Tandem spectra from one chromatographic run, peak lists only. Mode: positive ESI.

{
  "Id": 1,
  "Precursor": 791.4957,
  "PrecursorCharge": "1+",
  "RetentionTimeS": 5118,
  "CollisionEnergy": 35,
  "mass_to_charge": [614.294, 747.097, 614.745, 561.205, 560.323, 481.137, 612.648, 750.209, 520.721, 562.957, 610.573, 450.787, 448.263, 483.718],
  "intensity": [1.000, 0.965, 0.919, 0.795, 0.726, 0.690, 0.677, 0.651, 0.521, 0.449, 0.390, 0.377, 0.367, 0.359]
}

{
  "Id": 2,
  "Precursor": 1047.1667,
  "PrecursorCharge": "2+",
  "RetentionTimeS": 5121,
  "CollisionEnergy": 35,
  "mass_to_charge": [614.299, 750.211, 962.254, 519.215, 1105.710, 959.696, 517.722, 1690.163, 843.097, 1682.171, 846.069, 1127.642, 518.090, 560.326],
  "intensity": [1.000, 0.965, 0.709, 0.642, 0.617, 0.492, 0.479, 0.475, 0.473, 0.388, 0.371, 0.365, 0.338, 0.310]
}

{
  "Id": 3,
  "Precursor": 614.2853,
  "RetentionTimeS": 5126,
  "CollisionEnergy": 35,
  "mass_to_charge": [483.723, 518.088, 516.980, 482.104, 450.508, 394.905, 433.924, 544.659, 169.914, 481.457, 463.864, 519.968, 394.763, 517.825],
  "intensity": [1.000, 0.852, 0.851, 0.849, 0.830, 0.788, 0.608, 0.596, 0.509, 0.504, 0.459, 0.455, 0.448, 0.438]
}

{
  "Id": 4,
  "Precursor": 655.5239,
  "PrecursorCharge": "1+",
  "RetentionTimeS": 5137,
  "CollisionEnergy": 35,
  "mass_to_charge": [555.398, 555.286, 519.216, 614.281, 562.958, 614.744, 284.202, 563.839, 610.574, 615.798, 518.088, 519.593, 518.843, 560.322],
  "intensity": [1.000, 0.780, 0.625, 0.606, 0.584, 0.536, 0.331, 0.325, 0.305, 0.285, 0.241, 0.235, 0.217, 0.212]
}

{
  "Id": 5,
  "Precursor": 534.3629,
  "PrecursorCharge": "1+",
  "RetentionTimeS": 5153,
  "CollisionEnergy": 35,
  "mass_to_charge": [433.275, 434.278, 517.722, 519.215, 516.974, 481.787, 402.253, 520.726, 520.211, 470.390, 243.244, 480.821, 419.705, 169.077],
  "intensity": [1.000, 0.187, 0.131, 0.128, 0.066, 0.059, 0.055, 0.044, 0.042, 0.040, 0.029, 0.029, 0.028, 0.028]
}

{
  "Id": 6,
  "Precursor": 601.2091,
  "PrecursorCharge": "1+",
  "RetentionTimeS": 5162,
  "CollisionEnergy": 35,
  "mass_to_charge": [407.126, 439.116, 562.955, 516.977, 518.841, 517.720, 563.837, 519.593, 483.723, 520.221, 480.816, 519.217, 481.136, 562.513],
  "intensity": [1.000, 0.576, 0.182, 0.169, 0.130, 0.126, 0.126, 0.104, 0.100, 0.081, 0.081, 0.077, 0.076, 0.072]
}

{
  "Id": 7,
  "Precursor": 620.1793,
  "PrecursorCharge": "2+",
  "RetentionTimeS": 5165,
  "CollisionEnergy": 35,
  "mass_to_charge": [470.131, 436.100, 368.037, 402.068, 409.249, 562.956, 517.722, 425.245, 677.024, 962.260, 612.656, 614.746, 1127.649, 1124.114],
  "intensity": [1.000, 0.749, 0.670, 0.564, 0.099, 0.088, 0.081, 0.069, 0.050, 0.047, 0.045, 0.041, 0.040, 0.039]
}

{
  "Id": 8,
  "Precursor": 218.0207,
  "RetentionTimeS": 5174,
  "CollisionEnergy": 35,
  "mass_to_charge": [190.026, 218.021, 162.031, 189.018, 161.023],
  "intensity": [1.000, 0.174, 0.167, 0.144, 0.043]
}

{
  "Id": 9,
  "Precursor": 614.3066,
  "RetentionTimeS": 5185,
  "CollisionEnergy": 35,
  "mass_to_charge": [562.956, 519.215, 560.327, 563.834, 518.467, 545.330, 481.141, 483.724, 517.360, 520.842, 479.845, 448.265, 560.761, 517.604],
  "intensity": [1.000, 0.953, 0.847, 0.556, 0.453, 0.404, 0.392, 0.378, 0.344, 0.341, 0.255, 0.216, 0.215, 0.198]
}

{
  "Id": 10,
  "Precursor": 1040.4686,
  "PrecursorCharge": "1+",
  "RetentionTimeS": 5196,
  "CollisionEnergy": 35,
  "mass_to_charge": [601.270, 748.324, 893.425, 1022.464, 875.412, 911.434, 730.315, 619.280, 614.744, 516.975, 519.214, 675.749, 962.258, 612.650],
  "intensity": [1.000, 0.942, 0.910, 0.674, 0.464, 0.357, 0.316, 0.286, 0.263, 0.240, 0.225, 0.217, 0.201, 0.200]
}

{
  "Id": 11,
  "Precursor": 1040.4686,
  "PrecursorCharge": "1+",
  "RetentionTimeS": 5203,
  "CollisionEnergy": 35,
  "mass_to_charge": [601.269, 748.323, 893.422, 1022.466, 894.424, 1023.471, 602.274, 730.313, 619.280, 875.411, 749.321, 911.431, 876.415, 404.188],
  "intensity": [1.000, 0.741, 0.637, 0.604, 0.448, 0.377, 0.352, 0.302, 0.279, 0.276, 0.271, 0.227, 0.216, 0.126]
}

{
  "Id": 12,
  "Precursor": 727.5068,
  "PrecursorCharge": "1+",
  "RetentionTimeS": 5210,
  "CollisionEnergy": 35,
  "mass_to_charge": [562.955, 614.740, 677.023, 519.211, 675.749, 563.834, 516.972, 612.644, 599.388, 613.694, 557.314, 703.966, 480.483, 450.506],
  "intensity": [1.000, 0.819, 0.695, 0.675, 0.645, 0.498, 0.467, 0.398, 0.378, 0.313, 0.307, 0.302, 0.292, 0.286]
}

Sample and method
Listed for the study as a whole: Petroselinum crispum, blank sample
Instrument: LTQ-FT (Thermo Fisher Scientific)
Run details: treatment: cultivation shelf grown; tissue: root; cultivar: Paramount
Study: LC-MS analysis of parsley
Accession: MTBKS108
